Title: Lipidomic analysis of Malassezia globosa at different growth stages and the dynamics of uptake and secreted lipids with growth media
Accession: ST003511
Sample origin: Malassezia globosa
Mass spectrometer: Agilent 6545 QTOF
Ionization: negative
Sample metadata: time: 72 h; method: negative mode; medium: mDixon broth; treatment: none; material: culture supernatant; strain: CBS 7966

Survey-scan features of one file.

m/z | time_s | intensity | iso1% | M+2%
487.364 | 1364 | 1.8e3 | 39 | -
304.052 | 1364 | 1.2e3 | - | -
231.015 | 1364 | 1.1e3 | - | -
298.047 | 1364 | 1.1e3 | - | -
185.011 | 1364 | 1.1e3 | - | -
399.294 | 1364 | 1.0e3 | - | -
105.017 | 1364 | 2.3e3 | - | -
527.450 | 1364 | 2.3e3 | - | -
429.304 | 1364 | 1.6e3 | - | -
129.021 | 1364 | 1.2e3 | - | -
475.316 | 1364 | 1.1e3 | - | -
136.892 | 1364 | 1.0e3 | - | -
272.985 | 1364 | 9.1e2 | - | -
509.318 | 1364 | 1.7e3 | - | -
305.048 | 1364 | 1.2e3 | - | -
461.330 | 1365 | 2.1e3 | 30 | -
149.009 | 1365 | 1.4e3 | - | -
995.880 | 1365 | 1.2e3 | - | -
430.304 | 1365 | 9.1e2 | - | -
186.007 | 1365 | 2.3e3 | - | -
201.056 | 1365 | 1.2e3 | - | -
136.863 | 1366 | 9.1e2 | - | -
996.883 | 1366 | 1.2e3 | - | -
414.311 | 1366 | 1.1e3 | - | -
755.533 | 1366 | 1.0e3 | - | -
118.900 | 1366 | 9.3e2 | - | -
415.309 | 1367 | 2.1e3 | - | -
721.455 | 1367 | 1.0e3 | - | -
216.054 | 1367 | 9.2e2 | - | -
444.322 | 1368 | 1.4e3 | - | -
133.010 | 1369 | 1.8e3 | - | -
487.355 | 1369 | 1.5e3 | - | -
203.016 | 1370 | 1.2e3 | - | -
1036.995 | 1370 | 9.3e2 | - | -
559.314 | 1370 | 1.1e3 | - | -
275.055 | 1371 | 1.1e3 | - | -
755.626 | 1371 | 1.9e3 | - | -
471.383 | 1372 | 1.8e3 | - | -
559.323 | 1372 | 1.2e3 | - | -
257.938 | 1372 | 1.0e3 | - | -
542.319 | 1373 | 1.2e3 | - | -
415.316 | 1373 | 2.1e3 | - | -
128.001 | 1374 | 1.0e3 | - | -
234.026 | 1376 | 1.0e3 | - | -
1790.390 | 1377 | 2.2e3 | 93 | 108
1675.393 | 1377 | 1.7e3 | - | -
1681.390 | 1377 | 1.2e3 | - | -
371.067 | 1377 | 1.2e3 | - | -
1789.389 | 1378 | 1.5e3 | - | -
490.318 | 1378 | 9.4e2 | - | -
472.386 | 1378 | 1.1e3 | - | -
559.322 | 1378 | 9.2e2 | - | -
461.329 | 1380 | 1.2e3 | - | -
448.315 | 1380 | 9.7e2 | - | -
104.021 | 1380 | 9.4e2 | - | -
415.311 | 1381 | 2.2e3 | - | -
112.007 | 1381 | 1.1e3 | - | -
501.308 | 1382 | 1.2e3 | - | -
114.005 | 1383 | 9.1e2 | - | -
149.007 | 1383 | 1.1e3 | - | -
340.205 | 1383 | 9.9e2 | - | -
165.041 | 1384 | 2.4e3 | - | -
313.079 | 1384 | 1.6e3 | - | -
146.012 | 1384 | 1.0e3 | - | -
102.005 | 1385 | 1.7e3 | - | -
294.182 | 1385 | 1.0e3 | - | -
513.329 | 1385 | 9.7e2 | - | -
572.311 | 1386 | 1.1e3 | - | -
593.131 | 1386 | 1.0e3 | - | -
530.320 | 1386 | 1.4e3 | - | -
490.316 | 1387 | 1.2e3 | - | -
415.308 | 1387 | 1.7e3 | - | -
762.605 | 1387 | 1.1e3 | - | -
1028.872 | 1387 | 1.0e3 | - | -
162.007 | 1388 | 9.1e2 | - | -
428.307 | 1388 | 1.2e3 | - | -
444.353 | 1388 | 1.1e3 | - | -
415.314 | 1389 | 1.5e3 | - | -
129.020 | 1389 | 9.5e2 | - | -
147.008 | 1389 | 1.6e3 | - | -
143.901 | 1390 | 2.2e3 | - | -
248.962 | 1390 | 1.2e3 | - | -
532.322 | 1390 | 1.2e3 | - | -
118.996 | 1390 | 1.2e3 | - | -
1896.453 | 1390 | 1.0e3 | 75 | -
1893.456 | 1390 | 9.2e2 | 107 | -
825.630 | 1390 | 1.0e3 | - | -
826.628 | 1390 | 9.2e2 | - | -
175.003 | 1391 | 1.9e3 | - | -
531.318 | 1392 | 1.7e3 | - | -
559.328 | 1392 | 1.3e3 | - | -
104.997 | 1392 | 1.8e3 | - | -
558.314 | 1393 | 1.0e3 | - | -
558.325 | 1394 | 9.4e2 | - | -
415.322 | 1394 | 2.3e3 | - | -
415.307 | 1394 | 1.7e3 | - | -
471.334 | 1394 | 1.0e3 | - | -
419.322 | 1395 | 9.1e2 | - | -
399.312 | 1395 | 1.4e3 | - | -
414.328 | 1395 | 9.8e2 | - | -
